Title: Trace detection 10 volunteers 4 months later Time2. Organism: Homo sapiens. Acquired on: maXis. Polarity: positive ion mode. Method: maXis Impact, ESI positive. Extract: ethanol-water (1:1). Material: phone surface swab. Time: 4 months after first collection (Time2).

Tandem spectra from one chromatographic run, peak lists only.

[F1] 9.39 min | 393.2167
(90.978, 0.69)  (91.052, 0.76)  (149.019, 0.85)  (179.183, 0.87)  (216.926, 0.85)  (227.913, 0.37)  (309.158, 0.88)  (314.059, 1.00)  (319.226, 0.64)  (327.136, 0.58)  (346.273, 0.49)  (353.364, 0.18)  (391.198, 0.64)

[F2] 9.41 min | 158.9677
(90.977, 1.00)  (91.318, 0.05)  (97.054, 0.05)  (136.243, 0.12)  (144.559, 0.08)  (158.965, 0.33)

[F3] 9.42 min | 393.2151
(90.980, 0.13)  (145.105, 0.25)  (158.962, 0.08)  (226.963, 0.10)  (281.872, 0.05)  (306.237, 0.11)  (307.995, 0.10)  (346.204, 0.09)  (348.292, 0.10)  (391.197, 0.05)  (391.483, 0.05)  (393.210, 1.00)

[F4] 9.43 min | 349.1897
(122.100, 0.03)  (135.111, 0.04)  (191.174, 0.03)  (209.150, 0.02)  (288.097, 0.03)  (299.872, 0.01)  (304.289, 0.03)  (307.254, 0.02)  (321.320, 0.03)  (332.144, 0.01)  (333.324, 0.03)  (349.185, 1.00)

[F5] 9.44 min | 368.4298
(85.106, 0.18)  (173.088, 0.06)  (175.932, 0.14)  (183.153, 0.02)  (184.884, 0.16)  (226.959, 0.10)  (268.299, 0.15)  (301.210, 0.20)  (339.218, 0.12)  (346.841, 0.06)  (365.407, 0.08)  (365.936, 0.09)  (368.426, 1.00)

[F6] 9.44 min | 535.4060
(129.993, 0.55)  (142.934, 0.42)  (150.125, 0.63)  (165.163, 0.65)  (186.087, 0.46)  (191.067, 0.49)  (260.947, 0.44)  (262.241, 0.42)  (263.154, 0.55)  (265.967, 0.59)  (277.094, 0.55)  (280.258, 0.97)  (283.162, 0.49)  (294.940, 0.79)  (295.166, 0.82)  (301.201, 0.63)  (326.831, 0.62)  (358.286, 0.81)  (396.888, 0.41)  (401.975, 0.41)  (454.378, 0.49)  (459.385, 0.54)  (465.381, 0.51)  (470.361, 0.46)  (489.818, 0.83)  (492.362, 0.55)  (518.499, 0.78)  (532.398, 0.49)  (532.862, 1.00)  (533.471, 0.59)  (533.846, 0.65)

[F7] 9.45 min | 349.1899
(80.941, 0.34)  (109.099, 0.66)  (111.081, 0.74)  (128.107, 0.74)  (142.121, 0.65)  (177.159, 0.62)  (212.218, 0.51)  (222.783, 0.87)  (259.166, 0.62)  (300.224, 0.57)  (303.301, 0.46)  (304.682, 0.59)  (305.262, 0.54)  (306.247, 0.63)  (314.197, 1.00)  (316.997, 0.35)  (321.317, 0.62)  (333.201, 0.59)  (346.993, 0.38)  (347.169, 0.60)  (347.330, 0.43)

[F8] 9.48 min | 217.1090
(80.948, 0.09)  (82.947, 0.08)  (90.977, 0.12)  (134.153, 0.05)  (217.106, 1.00)

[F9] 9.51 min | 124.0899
(82.025, 0.07)  (105.957, 0.17)  (107.065, 0.06)  (121.969, 0.14)  (124.087, 1.00)

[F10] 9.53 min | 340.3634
(80.950, 0.07)  (88.084, 0.14)  (130.031, 0.08)  (135.010, 0.09)  (159.157, 0.05)  (167.139, 0.06)  (183.065, 0.06)  (216.923, 0.07)  (285.297, 0.08)  (303.305, 0.08)  (321.320, 0.02)  (337.761, 0.03)  (338.361, 0.07)  (338.812, 0.03)  (340.360, 1.00)

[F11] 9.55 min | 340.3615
(100.078, 0.09)  (102.090, 0.05)  (114.095, 0.11)  (205.129, 0.08)  (205.161, 0.05)  (209.174, 0.03)  (212.207, 0.07)  (296.327, 0.09)  (303.302, 0.10)  (309.181, 0.10)  (317.076, 0.06)  (322.328, 0.07)  (338.335, 0.09)  (340.361, 1.00)

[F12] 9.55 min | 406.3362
(210.183, 0.13)  (263.120, 0.17)  (316.258, 0.23)  (357.376, 0.08)  (358.205, 0.09)  (358.303, 0.13)  (358.329, 0.15)  (359.671, 0.06)  (360.319, 0.12)  (360.345, 0.16)  (360.982, 0.13)  (361.319, 0.26)  (361.663, 0.07)  (372.419, 0.21)  (404.238, 0.17)  (404.366, 0.06)  (406.333, 1.00)

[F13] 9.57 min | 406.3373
(132.989, 0.85)  (184.878, 0.45)  (270.969, 0.62)  (289.914, 0.60)  (329.076, 0.86)  (340.183, 0.23)  (360.331, 1.00)  (361.318, 0.75)  (388.131, 0.69)  (401.341, 0.42)  (403.744, 0.58)  (404.208, 0.55)  (404.307, 0.82)

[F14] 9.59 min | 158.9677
(90.977, 1.00)  (91.981, 0.11)  (93.921, 0.05)  (135.980, 0.06)

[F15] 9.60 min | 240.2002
(95.093, 1.00)  (125.098, 0.81)  (158.965, 0.88)  (180.146, 0.59)  (181.161, 0.89)  (203.805, 0.27)  (205.154, 0.59)  (222.187, 0.67)  (226.039, 0.84)

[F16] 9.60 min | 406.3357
(147.116, 0.13)  (160.125, 0.15)  (200.957, 0.12)  (337.110, 0.12)  (349.202, 0.12)  (359.319, 0.09)  (360.321, 0.13)  (361.034, 0.03)  (361.336, 0.12)  (362.332, 0.11)  (363.883, 0.05)  (365.354, 0.11)  (404.300, 0.10)  (406.330, 1.00)

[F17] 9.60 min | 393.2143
(90.980, 0.12)  (97.101, 0.16)  (150.025, 0.17)  (158.961, 0.17)  (175.146, 0.20)  (189.159, 0.17)  (226.954, 0.19)  (258.270, 0.07)  (325.170, 0.09)  (353.334, 0.10)  (377.326, 0.11)  (393.210, 1.00)

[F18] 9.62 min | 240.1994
(97.101, 0.21)  (114.090, 0.09)  (125.100, 0.08)  (152.105, 0.14)  (158.959, 0.16)  (181.158, 0.09)  (240.196, 1.00)

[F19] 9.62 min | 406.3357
(132.985, 0.08)  (158.961, 0.05)  (200.861, 0.09)  (252.887, 0.06)  (291.893, 0.04)  (296.909, 0.07)  (314.772, 0.11)  (341.973, 0.04)  (357.029, 0.07)  (360.321, 0.12)  (361.332, 0.13)  (372.375, 0.14)  (404.212, 0.11)  (406.330, 1.00)

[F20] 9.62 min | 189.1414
(90.985, 0.18)  (118.963, 0.16)  (147.936, 0.16)  (148.932, 0.19)  (158.099, 0.19)  (165.947, 0.22)  (167.945, 0.18)  (189.140, 1.00)

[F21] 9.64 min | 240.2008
(91.060, 0.75)  (111.083, 0.72)  (125.097, 0.64)  (129.051, 0.28)  (133.088, 1.00)  (137.132, 0.83)  (181.163, 0.71)  (213.005, 0.33)  (222.181, 0.69)  (225.155, 0.88)

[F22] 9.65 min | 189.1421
(80.949, 0.13)  (106.907, 0.12)  (108.904, 0.11)  (147.929, 0.11)  (149.119, 0.13)  (149.924, 0.14)  (165.947, 0.19)  (174.118, 0.15)  (189.140, 1.00)

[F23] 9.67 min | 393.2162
(124.025, 0.10)  (131.087, 0.24)  (157.105, 0.17)  (173.090, 0.19)  (199.171, 0.17)  (226.950, 0.32)  (241.198, 0.17)  (241.220, 0.02)  (247.244, 0.18)  (320.301, 0.11)  (321.299, 0.19)  (348.697, 0.04)  (391.179, 0.14)  (391.207, 0.11)  (391.282, 0.14)  (393.211, 1.00)

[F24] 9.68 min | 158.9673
(90.977, 1.00)  (91.067, 0.02)  (93.043, 0.03)  (158.966, 0.11)

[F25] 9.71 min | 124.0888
(83.065, 0.15)  (105.955, 0.35)  (106.095, 0.16)  (124.089, 1.00)

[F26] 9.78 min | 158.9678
(90.977, 1.00)  (135.983, 0.03)

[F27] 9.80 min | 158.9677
(90.978, 1.00)  (103.958, 0.06)  (104.045, 0.05)  (108.987, 0.11)

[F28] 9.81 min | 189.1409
(80.948, 0.26)  (147.931, 0.19)  (149.124, 0.24)  (149.930, 0.11)  (165.936, 0.29)  (173.103, 0.20)  (189.137, 1.00)

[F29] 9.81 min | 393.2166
(216.932, 0.35)  (222.920, 0.49)  (226.956, 1.00)  (255.097, 0.73)  (295.029, 0.50)  (333.313, 0.45)  (391.187, 0.39)  (391.255, 0.73)

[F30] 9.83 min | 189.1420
(106.907, 0.14)  (134.072, 0.19)  (147.931, 0.14)  (149.120, 0.22)  (150.127, 0.20)  (164.964, 0.11)  (167.932, 0.16)  (189.141, 1.00)
